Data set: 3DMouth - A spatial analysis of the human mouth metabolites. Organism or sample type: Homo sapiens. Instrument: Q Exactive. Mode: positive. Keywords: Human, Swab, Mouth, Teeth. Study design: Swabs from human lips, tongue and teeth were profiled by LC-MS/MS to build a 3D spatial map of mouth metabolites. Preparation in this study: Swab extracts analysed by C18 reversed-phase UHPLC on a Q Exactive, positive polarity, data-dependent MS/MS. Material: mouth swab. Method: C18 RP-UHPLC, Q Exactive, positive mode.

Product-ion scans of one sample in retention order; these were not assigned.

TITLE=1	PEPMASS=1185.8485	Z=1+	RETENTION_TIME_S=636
- 89.0612: 3
- 103.0758: 29
- 133.0875: 2
- 147.1036: 6
- 903.6165: 2
- 1185.8568: 100
//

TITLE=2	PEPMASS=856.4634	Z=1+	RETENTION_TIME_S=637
- 89.0602: 12
- 91.0579: 5
- 95.0164: 7
- 103.0757: 100
- 104.0803: 6
- 133.0878: 6
- 147.0492: 7
- 147.1015: 21
- 225.0429: 6
- 299.0620: 5
//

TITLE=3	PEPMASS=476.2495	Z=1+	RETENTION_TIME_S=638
- 111.0457: 11
- 155.0703: 100
- 156.0747: 5
- 173.0808: 22
- 200.2371: 71
- 201.2432: 16
- 217.1102: 18
- 261.1362: 4
- 389.1876: 11
- 433.2065: 77
- 434.2106: 21
//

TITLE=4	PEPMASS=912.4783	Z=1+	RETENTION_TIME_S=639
- 89.0603: 12
- 91.0579: 5
- 95.0163: 6
- 103.0757: 100
- 104.0791: 7
- 133.0876: 6
- 147.0490: 7
- 147.1016: 21
- 225.0425: 6
- 299.0612: 5
//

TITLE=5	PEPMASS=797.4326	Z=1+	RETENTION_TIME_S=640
- 89.0602: 12
- 91.0579: 6
- 95.0164: 7
- 103.0757: 100
- 104.0791: 4
- 133.0861: 7
- 147.0473: 7
- 147.1015: 21
- 225.0426: 7
- 299.0610: 5
//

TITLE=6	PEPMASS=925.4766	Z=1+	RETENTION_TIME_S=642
- 87.0446: 4
- 89.0602: 11
- 91.0579: 5
- 95.0163: 5
- 103.0757: 100
- 104.0803: 5
- 133.0860: 5
- 147.0473: 5
- 147.1015: 21
- 225.0428: 6
- 299.0617: 4
//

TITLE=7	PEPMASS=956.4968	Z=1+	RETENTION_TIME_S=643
- 89.0603: 11
- 91.0580: 4
- 95.0163: 7
- 103.0758: 100
- 104.0803: 5
- 133.0858: 7
- 147.0470: 5
- 147.1015: 18
- 225.0431: 6
//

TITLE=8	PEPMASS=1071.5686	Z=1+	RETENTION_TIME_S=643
- 89.0602: 10
- 91.0580: 4
- 95.0164: 6
- 103.0757: 100
- 104.0791: 5
- 133.0878: 5
- 147.0491: 5
- 147.1015: 21
- 225.0463: 6
//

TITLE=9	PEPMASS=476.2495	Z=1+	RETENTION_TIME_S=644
- 111.0453: 5
- 155.0702: 100
- 156.0753: 5
- 173.0809: 28
- 200.2370: 92
- 201.2405: 20
- 217.1104: 17
- 389.1893: 14
- 433.2069: 71
- 434.2105: 21
//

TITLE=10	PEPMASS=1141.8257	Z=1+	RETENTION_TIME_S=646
- 89.0611: 3
- 103.0757: 43
- 147.1015: 7
- 859.5958: 5
- 860.5851: 3
- 1141.8292: 100
//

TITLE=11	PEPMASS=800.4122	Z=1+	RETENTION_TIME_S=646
- 89.0611: 14
- 91.0585: 4
- 95.0175: 5
- 103.0757: 100
- 133.0878: 6
- 147.1034: 16
- 225.0466: 7
- 407.2326: 5
- 495.2850: 4
//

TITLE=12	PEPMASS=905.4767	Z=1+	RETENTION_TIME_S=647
- 89.0602: 10
- 91.0588: 5
- 95.0173: 7
- 103.0757: 100
- 104.0803: 5
- 133.0877: 6
- 147.0490: 7
- 147.1016: 18
- 225.0422: 7
- 226.9554: 4
- 299.0670: 5
//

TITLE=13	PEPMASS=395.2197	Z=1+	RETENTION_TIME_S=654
- 115.9653: 9
- 116.9720: 39
- 116.9860: 23
- 130.1601: 15
- 131.0017: 18
- 145.0156: 32
- 158.9974: 31
- 167.0384: 10
- 173.0109: 55
- 174.9924: 75
- 175.0076: 19
- 176.9880: 26
- 177.0081: 54
- 179.0030: 11
- 181.0538: 10
- 185.0120: 17
- 187.0290: 22
- 189.0054: 90
- 191.0038: 24
- 191.0237: 20
- 195.0704: 17
- 199.0292: 20
- 203.0210: 33
- 209.0865: 20
- 313.1724: 26
- 330.8262: 30
- 331.1770: 82
- 332.1870: 30
- 332.8218: 31
- 333.1733: 33
- 334.8173: 9
- 349.1887: 100
- 350.1950: 13
- 351.1833: 41
- 367.1985: 34
- 369.1981: 13
//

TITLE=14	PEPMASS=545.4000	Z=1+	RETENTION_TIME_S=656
- 200.2371: 100
- 201.2406: 18
- 270.3151: 35
- 271.3187: 6
//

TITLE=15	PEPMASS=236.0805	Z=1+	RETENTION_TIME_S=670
- 83.0503: 6
- 83.0867: 6
- 84.9602: 16
- 111.0444: 10
- 113.9650: 7
- 119.0029: 7
- 124.0478: 8
- 127.0765: 4
- 145.0186: 5
- 155.0702: 75
- 155.9764: 8
- 156.0753: 7
- 159.0352: 7
- 159.0692: 8
- 163.0276: 34
- 169.9347: 13
- 172.0594: 6
- 172.9780: 4
- 173.0832: 12
- 181.0383: 11
- 181.0644: 8
- 183.9120: 16
- 185.9296: 5
- 192.0917: 4
- 193.0970: 11
- 201.9224: 23
- 203.9389: 21
- 213.9224: 80
- 214.0679: 4
- 214.0856: 28
- 214.9262: 7
- 219.9332: 10
- 229.0778: 8
- 231.9332: 17
- 236.0803: 100
//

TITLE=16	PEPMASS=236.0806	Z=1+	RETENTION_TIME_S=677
- 84.9610: 6
- 111.0455: 7
- 113.9650: 8
- 131.9757: 5
- 155.0702: 40
- 159.0346: 4
- 159.0691: 5
- 163.0276: 19
- 169.9330: 15
- 173.0829: 7
- 181.0639: 4
- 183.9119: 22
- 185.9304: 6
- 193.0971: 11
- 201.9225: 24
- 203.9387: 20
- 213.9225: 100
- 214.0854: 13
- 214.9233: 9
- 219.9333: 13
- 226.8972: 7
- 231.9328: 23
- 236.0803: 51
//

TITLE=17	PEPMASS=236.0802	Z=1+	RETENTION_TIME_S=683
- 84.9610: 6
- 111.0455: 6
- 155.0702: 30
- 155.9767: 4
- 159.0692: 4
- 163.0277: 16
- 169.9326: 14
- 173.0832: 9
- 181.0403: 5
- 181.0650: 5
- 183.9118: 25
- 185.9305: 6
- 193.0970: 7
- 201.9226: 29
- 203.9382: 23
- 213.9225: 100
- 214.0854: 12
- 214.9235: 8
- 219.9331: 14
- 226.8976: 5
- 231.9364: 19
- 236.0804: 39
//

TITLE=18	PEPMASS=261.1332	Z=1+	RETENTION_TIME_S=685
- 83.0505: 12
- 84.9610: 13
- 111.0443: 17
- 113.9651: 10
- 127.0769: 9
- 129.0563: 9
- 149.0246: 4
- 155.0702: 100
- 156.0741: 14
- 173.0809: 35
- 206.8907: 9
- 224.8983: 23
- 226.8969: 4
- 237.9083: 31
- 255.9228: 13
- 256.8540: 8
- 256.8908: 13
- 261.1316: 50
//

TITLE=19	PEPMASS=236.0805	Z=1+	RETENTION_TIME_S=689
- 111.0456: 5
- 124.0478: 4
- 155.0703: 25
- 156.0756: 5
- 163.0277: 13
- 169.9328: 13
- 173.0827: 5
- 183.9121: 21
- 201.9224: 29
- 203.9384: 23
- 213.8934: 4
- 213.9225: 100
- 214.0885: 7
- 214.9264: 7
- 219.9327: 14
- 231.9332: 19
- 236.0802: 29
//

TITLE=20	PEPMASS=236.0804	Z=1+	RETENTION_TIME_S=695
- 111.0456: 5
- 155.0723: 23
- 163.0300: 12
- 169.9328: 14
- 173.0835: 7
- 183.9122: 22
- 185.9300: 4
- 193.1004: 4
- 201.9226: 31
- 203.9384: 20
- 213.9225: 100
- 214.0888: 9
- 214.9266: 9
- 219.9332: 13
- 231.9330: 19
- 236.0803: 31
//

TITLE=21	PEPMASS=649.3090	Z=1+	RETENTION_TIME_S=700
- 111.0454: 13
- 155.0702: 100
- 156.0752: 6
- 173.0833: 21
- 217.1072: 32
- 649.3110: 24
//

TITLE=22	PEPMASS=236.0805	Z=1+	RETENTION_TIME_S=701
- 111.0455: 5
- 155.0723: 27
- 163.0303: 11
- 169.9331: 12
- 173.0828: 5
- 181.0409: 5
- 183.9147: 21
- 185.9304: 6
- 193.0999: 6
- 201.9226: 31
- 203.9385: 22
- 213.9225: 100
- 214.0857: 11
- 214.9267: 8
- 219.9333: 13
- 231.9328: 15
- 236.0843: 30
//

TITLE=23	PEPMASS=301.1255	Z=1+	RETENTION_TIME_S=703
- 81.0498: 3
- 81.0795: 3
- 87.1043: 3
- 151.9400: 3
- 159.9450: 3
- 195.8972: 4
- 213.9102: 6
- 224.9019: 12
- 239.8942: 3
- 251.8902: 18
- 254.8516: 11
- 269.8559: 4
- 277.8691: 5
- 291.8477: 3
- 295.9342: 4
- 301.1253: 100
//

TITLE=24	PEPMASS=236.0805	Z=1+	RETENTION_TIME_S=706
- 111.0456: 5
- 155.0701: 27
- 163.0278: 13
- 169.9328: 14
- 173.0833: 6
- 183.9122: 23
- 185.9308: 5
- 201.9227: 30
- 203.9414: 21
- 213.9225: 100
- 214.0856: 9
- 214.9263: 9
- 219.9330: 14
- 231.9332: 19
- 236.0805: 35
//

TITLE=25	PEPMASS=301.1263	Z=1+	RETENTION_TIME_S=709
- 78.9346: 3
- 84.9609: 6
- 146.8663: 3
- 155.0718: 4
- 159.1693: 3
- 160.8183: 3
- 224.9006: 4
- 251.8890: 10
- 254.8515: 4
- 256.8871: 3
- 301.1255: 100
//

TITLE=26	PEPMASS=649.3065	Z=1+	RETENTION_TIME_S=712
- 83.0501: 4
- 111.0454: 14
- 127.0765: 4
- 155.0702: 100
- 173.0835: 23
- 217.1077: 28
- 443.7835: 4
//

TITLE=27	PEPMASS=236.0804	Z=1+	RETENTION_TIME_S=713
- 111.0458: 4
- 155.0701: 27
- 163.0300: 12
- 169.9329: 13
- 173.0832: 6
- 183.9121: 25
- 201.9226: 26
- 203.9381: 22
- 213.9225: 100
- 214.0889: 12
- 214.9267: 7
- 219.9365: 11
- 231.9332: 15
- 236.0804: 35
//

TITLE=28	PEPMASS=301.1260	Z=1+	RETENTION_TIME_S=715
- 84.9608: 5
- 235.2589: 3
- 251.8878: 5
- 254.8508: 3
- 256.8562: 5
- 268.8535: 3
- 301.1258: 100
//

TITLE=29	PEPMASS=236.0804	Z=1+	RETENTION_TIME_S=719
- 111.0457: 5
- 155.0723: 27
- 163.0277: 13
- 169.9328: 13
- 173.0833: 6
- 181.0410: 5
- 183.9120: 20
- 185.9306: 7
- 193.1004: 4
- 201.9226: 25
- 203.9382: 17
- 213.9225: 100
- 214.0890: 10
- 214.9221: 8
- 219.9333: 12
- 231.9333: 19
- 236.0800: 33
//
